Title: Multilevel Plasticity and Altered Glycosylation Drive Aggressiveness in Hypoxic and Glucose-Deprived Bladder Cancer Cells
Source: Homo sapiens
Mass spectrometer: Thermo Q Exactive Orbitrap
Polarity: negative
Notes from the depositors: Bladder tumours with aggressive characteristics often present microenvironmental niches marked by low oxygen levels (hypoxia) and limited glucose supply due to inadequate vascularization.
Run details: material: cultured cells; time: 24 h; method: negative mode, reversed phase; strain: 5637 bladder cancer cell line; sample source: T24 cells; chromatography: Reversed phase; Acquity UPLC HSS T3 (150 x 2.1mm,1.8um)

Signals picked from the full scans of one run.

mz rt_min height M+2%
308.8128 0.99 1.0e5 -
252.8834 0.99 1.0e5 -
184.8700 0.99 9.9e4 -
103.0390 0.99 9.6e4 -
238.9012 0.99 9.4e4 -
276.8547 0.99 9.0e4 -
336.8686 0.99 8.9e4 -
126.9028 0.99 8.0e4 -
348.7163 0.99 6.9e4 -
292.8403 0.99 6.5e4 -
98.9549 1.01 5.0e5 -
216.9098 1.01 4.8e5 -
284.8339 1.01 4.5e5 -
171.8884 1.01 2.7e5 -
216.8990 1.01 2.6e5 -
188.8531 1.01 2.5e5 -
181.9376 1.01 2.1e5 -
258.8197 1.01 2.0e5 -
174.9049 1.01 2.0e5 -
195.7365 1.01 1.9e5 -
253.8275 1.01 1.8e5 -
194.9276 1.01 1.6e5 -
286.8308 1.01 1.4e5 -
98.9633 1.01 1.2e5 -
218.8859 1.01 1.2e5 -
198.9079 1.01 1.1e5 -
233.8894 1.01 1.0e5 -
198.9127 1.01 9.0e4 -
302.7745 1.01 8.8e4 -
178.9203 1.01 7.9e4 -
140.9534 1.03 5.4e5 -
174.9466 1.03 2.9e5 -
162.8461 1.03 2.5e5 -
218.8955 1.03 2.0e5 -
216.8898 1.03 1.9e5 -
173.8852 1.03 1.8e5 -
142.9506 1.03 1.6e5 -
246.8124 1.03 1.4e5 -
185.8589 1.03 1.2e5 -
246.9270 1.03 8.9e4 -
